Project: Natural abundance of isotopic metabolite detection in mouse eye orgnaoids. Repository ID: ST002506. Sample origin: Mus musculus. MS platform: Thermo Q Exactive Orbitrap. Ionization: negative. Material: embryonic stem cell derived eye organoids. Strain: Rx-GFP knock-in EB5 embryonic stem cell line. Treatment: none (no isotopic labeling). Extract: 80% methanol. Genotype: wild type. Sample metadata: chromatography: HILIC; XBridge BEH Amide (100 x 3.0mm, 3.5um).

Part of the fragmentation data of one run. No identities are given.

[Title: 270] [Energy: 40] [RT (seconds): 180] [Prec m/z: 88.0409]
mz | rel. int.
:--- | :---
58.6781 | 1
58.9176 | 1
59.4058 | 1
65.4066 | 1
71.0138 | 1
88.0409 | 100
//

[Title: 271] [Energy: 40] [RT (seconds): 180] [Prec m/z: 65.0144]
mz | rel. int.
:--- | :---
64.0066 | 4
65.0145 | 100
//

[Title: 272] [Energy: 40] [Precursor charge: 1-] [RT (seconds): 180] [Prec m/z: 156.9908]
mz | rel. int.
:--- | :---
59.0137 | 100
//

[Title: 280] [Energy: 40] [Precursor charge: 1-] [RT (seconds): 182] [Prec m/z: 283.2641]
mz | rel. int.
:--- | :---
59.0136 | 1
283.2644 | 100
//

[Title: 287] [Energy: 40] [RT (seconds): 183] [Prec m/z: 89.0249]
mz | rel. int.
:--- | :---
52.7416 | 2
52.8037 | 2
55.4815 | 2
59.7004 | 2
82.7458 | 3
89.0249 | 100
//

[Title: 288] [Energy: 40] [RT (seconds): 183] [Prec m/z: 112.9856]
mz | rel. int.
:--- | :---
68.9958 | 100
112.9855 | 8
//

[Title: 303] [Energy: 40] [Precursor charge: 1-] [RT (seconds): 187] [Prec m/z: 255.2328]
mz | rel. int.
:--- | :---
255.1779 | 1
255.2331 | 100
//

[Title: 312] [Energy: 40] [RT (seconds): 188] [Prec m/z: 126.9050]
mz | rel. int.
:--- | :---
126.9051 | 100
//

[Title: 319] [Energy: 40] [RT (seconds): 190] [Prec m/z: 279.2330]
mz | rel. int.
:--- | :---
51.9221 | 1
279.2332 | 100
//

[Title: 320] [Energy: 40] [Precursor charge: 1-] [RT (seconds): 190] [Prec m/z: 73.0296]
mz | rel. int.
:--- | :---
57.9932 | 100
58.0058 | 16
//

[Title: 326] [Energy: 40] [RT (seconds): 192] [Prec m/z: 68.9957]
mz | rel. int.
:--- | :---
59.5659 | 2
68.9958 | 100
//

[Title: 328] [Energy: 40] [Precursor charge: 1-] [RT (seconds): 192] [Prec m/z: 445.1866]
mz | rel. int.
:--- | :---
59.0137 | 100
355.1686 | 3
//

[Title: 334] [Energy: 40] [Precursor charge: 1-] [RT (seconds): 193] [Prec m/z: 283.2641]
mz | rel. int.
:--- | :---
283.2646 | 100
283.2983 | 1
//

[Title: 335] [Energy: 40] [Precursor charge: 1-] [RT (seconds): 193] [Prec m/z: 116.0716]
mz | rel. int.
:--- | :---
54.3779 | 1
54.3991 | 1
58.5361 | 1
63.7379 | 1
78.7305 | 1
89.5240 | 1
98.4173 | 1
99.8702 | 1
103.7818 | 1
116.0717 | 100
//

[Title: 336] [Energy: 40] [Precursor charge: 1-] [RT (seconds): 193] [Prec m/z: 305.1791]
mz | rel. int.
:--- | :---
63.9624 | 39
64.9702 | 100
71.0139 | 23
//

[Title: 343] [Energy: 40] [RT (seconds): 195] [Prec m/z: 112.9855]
mz | rel. int.
:--- | :---
68.9957 | 100
112.9856 | 8
//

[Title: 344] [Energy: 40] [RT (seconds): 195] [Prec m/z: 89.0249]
mz | rel. int.
:--- | :---
54.5283 | 3
59.8613 | 3
70.9301 | 3
71.0138 | 3
73.5948 | 3
79.5975 | 3
85.6980 | 3
89.0249 | 100
//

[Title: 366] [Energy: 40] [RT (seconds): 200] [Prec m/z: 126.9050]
mz | rel. int.
:--- | :---
63.0232 | 1
126.9050 | 100
//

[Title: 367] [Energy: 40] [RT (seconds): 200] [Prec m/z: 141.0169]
mz | rel. int.
:--- | :---
59.0137 | 100
//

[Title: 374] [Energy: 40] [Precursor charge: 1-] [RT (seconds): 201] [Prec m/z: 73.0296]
mz | rel. int.
:--- | :---
54.4467 | 13
57.9933 | 100
58.0057 | 34
65.3999 | 14
70.5525 | 14
//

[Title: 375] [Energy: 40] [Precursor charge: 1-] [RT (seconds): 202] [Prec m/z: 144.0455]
mz | rel. int.
:--- | :---
144.0455 | 100
144.0680 | 1
//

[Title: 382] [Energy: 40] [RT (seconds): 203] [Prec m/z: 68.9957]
mz | rel. int.
:--- | :---
64.6196 | 1
66.6514 | 1
68.9957 | 100
//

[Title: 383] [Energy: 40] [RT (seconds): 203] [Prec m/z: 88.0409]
mz | rel. int.
:--- | :---
53.9330 | 1
55.4918 | 1
55.4980 | 1
65.2238 | 1
71.0139 | 2
76.6850 | 2
88.0409 | 100
//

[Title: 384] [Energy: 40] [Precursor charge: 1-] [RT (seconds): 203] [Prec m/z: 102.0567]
mz | rel. int.
:--- | :---
60.0171 | 40
61.0203 | 61
74.0250 | 100
75.0365 | 72
76.0398 | 71
//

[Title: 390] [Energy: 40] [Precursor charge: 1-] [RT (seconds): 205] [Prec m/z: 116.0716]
mz | rel. int.
:--- | :---
52.2992 | 1
55.2635 | 1
57.3424 | 1
92.3068 | 1
92.7859 | 1
105.8763 | 1
116.0717 | 100
//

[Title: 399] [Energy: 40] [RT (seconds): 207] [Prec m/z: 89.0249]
mz | rel. int.
:--- | :---
60.7022 | 2
75.9904 | 2
89.0249 | 100
//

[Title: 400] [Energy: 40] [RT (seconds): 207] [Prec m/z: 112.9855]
mz | rel. int.
:--- | :---
68.9958 | 100
112.9856 | 8
//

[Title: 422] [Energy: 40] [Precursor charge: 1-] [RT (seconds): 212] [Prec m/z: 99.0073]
mz | rel. int.
:--- | :---
57.0344 | 8
59.0137 | 100
60.0171 | 14
73.0296 | 37
//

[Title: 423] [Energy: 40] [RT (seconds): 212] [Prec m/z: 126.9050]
mz | rel. int.
:--- | :---
58.9473 | 1
112.9016 | 1
126.9050 | 100
//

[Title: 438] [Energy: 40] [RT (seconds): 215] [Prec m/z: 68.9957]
mz | rel. int.
:--- | :---
57.0030 | 1
68.9957 | 100
//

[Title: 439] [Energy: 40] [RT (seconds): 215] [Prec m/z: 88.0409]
mz | rel. int.
:--- | :---
57.5660 | 1
65.3638 | 1
86.3387 | 1
88.0408 | 100
//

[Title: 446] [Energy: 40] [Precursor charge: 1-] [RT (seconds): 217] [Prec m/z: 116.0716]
mz | rel. int.
:--- | :---
60.0812 | 1
110.4929 | 1
116.0717 | 100
//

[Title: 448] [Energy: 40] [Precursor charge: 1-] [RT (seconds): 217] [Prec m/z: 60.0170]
mz | rel. int.
:--- | :---
60.0171 | 100
//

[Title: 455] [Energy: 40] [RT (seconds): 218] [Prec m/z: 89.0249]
mz | rel. int.
:--- | :---
89.0249 | 100
//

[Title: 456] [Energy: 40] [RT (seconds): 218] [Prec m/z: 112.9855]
mz | rel. int.
:--- | :---
68.9958 | 100
112.9857 | 8
//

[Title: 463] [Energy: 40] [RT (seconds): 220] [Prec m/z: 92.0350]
mz | rel. int.
:--- | :---
64.3978 | 2
74.6908 | 2
75.9177 | 2
81.8281 | 2
92.0351 | 100
//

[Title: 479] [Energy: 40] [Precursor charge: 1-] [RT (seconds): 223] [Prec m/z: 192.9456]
mz | rel. int.
:--- | :---
80.9654 | 17
89.4324 | 11
91.2480 | 10
106.6826 | 13
148.9555 | 100
154.9415 | 11
//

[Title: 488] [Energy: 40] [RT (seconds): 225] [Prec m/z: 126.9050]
mz | rel. int.
:--- | :---
126.9050 | 100
//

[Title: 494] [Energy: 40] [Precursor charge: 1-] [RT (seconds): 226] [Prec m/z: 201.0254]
mz | rel. int.
:--- | :---
59.0136 | 100
157.0357 | 12
//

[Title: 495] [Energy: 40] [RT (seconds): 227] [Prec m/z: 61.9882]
mz | rel. int.
:--- | :---
61.9882 | 100
//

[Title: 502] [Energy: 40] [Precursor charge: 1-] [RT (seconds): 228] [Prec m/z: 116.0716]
mz | rel. int.
:--- | :---
57.2207 | 2
68.8197 | 2
72.6875 | 1
96.9459 | 2
100.0665 | 2
116.0717 | 100
//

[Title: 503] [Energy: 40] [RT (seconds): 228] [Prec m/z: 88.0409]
mz | rel. int.
:--- | :---
53.1029 | 2
58.5533 | 3
59.0283 | 2
60.7133 | 2
71.9370 | 3
77.5055 | 3
86.1982 | 3
88.0408 | 100
//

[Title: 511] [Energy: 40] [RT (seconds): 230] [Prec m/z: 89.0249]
mz | rel. int.
:--- | :---
62.2942 | 1
71.0140 | 2
87.0094 | 2
89.0249 | 100
//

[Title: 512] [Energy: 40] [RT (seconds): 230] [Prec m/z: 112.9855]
mz | rel. int.
:--- | :---
68.9957 | 100
112.9856 | 9
//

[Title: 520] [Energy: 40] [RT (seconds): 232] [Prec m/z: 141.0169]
mz | rel. int.
:--- | :---
59.0137 | 100
//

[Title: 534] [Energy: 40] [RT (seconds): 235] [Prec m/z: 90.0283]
mz | rel. int.
:--- | :---
51.3532 | 2
62.4961 | 2
77.0589 | 3
88.0122 | 4
90.0283 | 100
//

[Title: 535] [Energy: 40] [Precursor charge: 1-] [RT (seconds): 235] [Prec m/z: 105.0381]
mz | rel. int.
:--- | :---
56.8967 | 4
57.0297 | 3
58.0285 | 6
61.0204 | 45
76.0397 | 100
105.0382 | 35
//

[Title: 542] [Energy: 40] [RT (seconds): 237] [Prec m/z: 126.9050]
mz | rel. int.
:--- | :---
126.9050 | 100
127.0510 | 1
//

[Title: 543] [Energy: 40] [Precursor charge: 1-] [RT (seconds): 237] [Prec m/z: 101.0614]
mz | rel. int.
:--- | :---
69.0455 | 1
73.0296 | 3
101.0614 | 100
//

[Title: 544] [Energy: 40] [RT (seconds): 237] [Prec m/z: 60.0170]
mz | rel. int.
:--- | :---
60.0171 | 100
//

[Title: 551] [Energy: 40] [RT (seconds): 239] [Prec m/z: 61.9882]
mz | rel. int.
:--- | :---
61.9882 | 100
//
